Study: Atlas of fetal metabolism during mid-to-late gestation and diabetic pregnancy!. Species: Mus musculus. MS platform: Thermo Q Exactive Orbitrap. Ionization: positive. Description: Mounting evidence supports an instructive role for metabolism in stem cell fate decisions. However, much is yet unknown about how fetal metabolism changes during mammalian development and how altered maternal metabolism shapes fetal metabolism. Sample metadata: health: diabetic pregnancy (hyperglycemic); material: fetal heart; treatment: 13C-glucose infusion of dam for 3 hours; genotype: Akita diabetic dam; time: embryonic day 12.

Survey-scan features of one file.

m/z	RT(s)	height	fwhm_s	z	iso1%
339.1073	479	6.7e4	19	-	-
150.0470	479	5.8e4	30	-	-
80.9733	479	5.3e4	24	-	-
148.0847	479	4.9e4	30	-	-
91.7838	479	4.6e4	15	-	-
164.0914	479	3.6e4	40	-	-
104.0620	479	3.5e4	15	-	-
296.2578	479	2.9e4	43	-	-
339.1419	482	1.7e5	25	-	-
297.5878	482	1.4e5	19	-	-
417.1421	482	7.0e4	22	-	-
148.0138	482	6.6e4	37	-	-
203.1139	482	6.4e4	19	-	-
170.0414	482	5.7e4	37	-	-
264.0471	482	5.2e4	34	-	-
149.1118	482	4.4e4	24	-	-
154.0441	482	4.0e4	176	-	-
252.1438	482	3.0e4	643	-	-
222.0287	486	1.8e5	28	-	-
137.0546	486	1.7e5	13	-	-
351.1091	486	1.5e5	16	-	-
359.1678	486	1.3e5	16	-	-
336.1394	486	1.1e5	22	-	-
175.1077	486	6.5e4	19	-	-
212.1767	486	6.3e4	84	-	-
423.1822	486	5.7e4	73	-	-
373.0908	486	5.3e4	13	-	-
83.0609	486	2.2e4	102	-	-
428.1779	489	1.7e5	19	1	24
381.1026	489	1.2e5	16	-	-
339.0922	489	1.1e5	16	-	-
144.0654	489	9.5e4	29	-	-
358.1215	489	7.0e4	16	-	-
198.0844	489	7.0e4	13	-	-
582.2097	489	6.4e4	13	-	-
384.1140	489	6.4e4	16	-	-
89.0431	489	3.6e4	19	-	-
387.1901	489	3.4e4	16	-	-
285.1187	489	3.2e4	16	-	-
117.0377	489	3.1e4	13	-	-
373.1630	489	3.0e4	13	-	-
158.0445	492	2.2e5	22	1	18
88.0398	492	1.3e5	25	-	-
212.0623	492	1.2e5	37	-	-
116.0344	492	1.2e5	22	-	-
198.0368	492	1.2e5	19	-	-
246.0790	492	8.1e4	38	-	-
156.0253	492	6.4e4	46	-	-
170.0423	492	6.2e4	22	-	-
456.1999	492	5.4e4	13	-	-
361.0739	492	4.5e4	13	-	-
156.0548	492	4.4e4	19	-	-
190.0256	492	4.0e4	16	-	-
298.0959	492	4.0e4	22	-	-
102.1281	492	3.3e4	19	-	-
610.2312	492	2.9e4	19	-	-
249.0536	492	2.2e4	13	-	-
302.0630	492	1.8e4	26	-	-
74.0242	492	1.8e4	13	-	-
511.0956	495	9.9e4	16	-	-
245.0606	495	8.2e4	19	-	-
378.0689	495	5.3e4	16	-	-
402.1541	495	4.6e4	19	-	-
250.0927	495	4.5e4	19	-	-
329.1484	495	4.1e4	13	-	-
239.1865	495	3.8e4	35	-	-
156.0698	495	3.5e4	42	-	-
160.1332	495	3.4e4	32	-	-
187.0186	495	3.2e4	19	-	-
146.1651	495	3.0e4	19	-	-
134.0861	495	2.8e4	19	-	-
338.3411	495	2.7e4	89	-	-
193.0943	495	2.5e4	13	-	-
288.0369	495	2.3e4	16	-	-
381.0785	495	2.2e4	32	-	-
193.0810	495	2.1e4	42	-	-
168.0688	495	1.7e4	76	-	-
95.0608	495	1.4e4	511	-	-
560.0780	498	1.4e5	23	1	20
306.0748	498	1.0e5	29	-	-
195.0028	498	6.6e4	16	-	-
178.0084	498	5.3e4	16	-	-
212.0713	498	4.6e4	38	-	-
158.0809	498	4.3e4	237	-	-
156.0988	498	4.3e4	22	-	-
176.0308	498	3.6e4	19	-	-
156.0834	498	3.6e4	19	-	-
132.0655	498	3.6e4	79	-	-
306.0579	498	3.3e4	13	-	-
134.0811	498	3.3e4	19	-	-
323.1013	498	3.1e4	19	-	-
304.0996	498	2.9e4	16	-	-
139.0501	498	1.6e4	137	-	-
406.1266	498	1.4e4	16	-	-
431.0718	502	1.3e5	19	1	12
282.1178	502	1.0e5	19	-	-
311.1159	502	1.0e5	22	-	-
316.1327	502	1.0e5	22	1	29
260.0871	502	9.5e4	23	-	-
188.0550	502	8.8e4	19	-	-
312.1193	502	8.6e4	22	-	-
313.1228	502	4.7e4	22	-	-
476.1615	502	3.9e4	26	-	-
288.0646	502	3.4e4	22	-	-
212.1393	502	3.3e4	26	-	-
308.0642	502	3.2e4	19	-	-
314.1261	502	2.8e4	16	-	-
189.0584	502	2.7e4	16	-	-
112.0508	502	2.7e4	19	-	-
248.1696	502	2.2e4	236	-	-
255.0084	502	2.2e4	16	-	-
340.0289	502	1.9e4	26	-	-
183.1015	502	1.3e4	124	-	-
212.0864	505	1.5e5	143	-	-
205.0817	505	1.2e5	23	-	-
365.1047	505	1.1e5	32	1	16
470.1428	505	4.8e4	23	1	27
442.1845	505	4.1e4	19	-	-
212.1193	505	3.9e4	36	-	-
160.0966	505	3.9e4	354	-	-
347.0242	505	3.7e4	19	-	-
519.1778	505	3.6e4	42	-	-
172.0716	505	3.5e4	26	-	-
445.1122	505	2.4e4	16	-	-
171.1377	505	2.3e4	100	-	-
292.1019	505	2.3e4	26	-	-
791.1528	505	2.0e4	13	-	-
315.1292	505	1.9e4	16	-	-
182.0449	505	1.7e4	19	-	-
201.1121	505	1.2e4	124	-	-
185.1171	505	1.1e4	39	-	-
282.2210	505	9.9e3	80	-	-
212.1296	508	1.5e5	92	-	-
395.1084	508	1.2e5	19	-	-
212.1084	508	5.9e4	22	-	-
256.0940	508	5.7e4	32	-	-
212.0782	508	4.6e4	42	-	-
229.1542	508	1.5e4	134	-	-
636.0890	508	1.5e4	13	-	-
201.1595	508	1.5e4	87	-	-
249.9986	508	1.4e4	13	-	-
202.1072	508	1.2e4	13	-	-
226.1072	508	1.1e4	141	-	-
192.0323	511	2.3e5	22	1	16
234.0247	511	1.9e5	23	-	-
630.0702	511	1.4e5	22	1	32
819.1233	511	1.4e5	16	1	35
195.0424	511	7.4e4	19	-	-
216.0142	511	7.2e4	19	-	-
260.0526	511	5.8e4	19	-	-
342.0689	511	5.5e4	19	-	-
445.0600	511	5.4e4	13	-	-
841.1055	511	4.8e4	13	-	-
213.0400	511	4.2e4	16	-	-
343.1225	511	3.7e4	19	-	-
290.0198	511	3.5e4	16	-	-
228.1228	511	3.5e4	260	-	-
652.0523	511	2.5e4	22	-	-
380.1225	511	2.5e4	13	-	-
450.1264	511	2.0e4	22	-	-
380.1907	511	2.0e4	137	-	-
215.1022	511	2.0e4	90	-	-
519.1260	511	1.9e4	13	-	-
325.1120	511	1.8e4	13	-	-
237.9959	511	1.5e4	19	-	-
187.1075	511	1.0e4	117	-	-
212.0618	514	1.8e5	32	1	6
212.0842	514	1.6e5	143	-	-
191.0660	514	1.3e5	19	-	-
615.1534	514	1.3e5	19	1	25
614.1080	514	1.0e5	22	1	30
212.0121	514	8.5e4	32	-	-
212.1161	514	5.6e4	68	-	-
383.2167	514	4.9e4	368	-	-
631.1344	514	4.8e4	16	-	-
313.1749	514	4.6e4	510	-	-
300.0377	514	4.6e4	26	-	-
613.1044	514	4.6e4	19	-	-
515.1469	514	4.0e4	16	-	-
422.0352	514	3.9e4	16	-	-
180.0867	514	3.3e4	79	-	-
317.0643	514	3.2e4	32	-	-
138.0557	514	2.6e4	32	-	-
171.0050	514	2.6e4	16	-	-
196.0803	514	2.4e4	186	-	-
193.1332	514	2.2e4	354	-	-
234.1079	514	2.2e4	19	-	-
405.0087	514	2.2e4	16	-	-
143.0813	514	2.1e4	593	-	-
618.1634	514	2.0e4	13	-	-
220.0812	514	2.0e4	35	-	-
630.1297	514	1.9e4	13	-	-
282.0273	514	1.9e4	25	-	-
332.1847	514	1.7e4	147	-	-
146.0269	514	1.6e4	16	-	-
238.1795	514	1.5e4	358	-	-
99.0556	514	1.2e4	145	-	-
223.0918	514	1.1e4	16	-	-
128.0706	514	8.6e3	29	-	-
428.0360	518	9.8e4	26	-	-
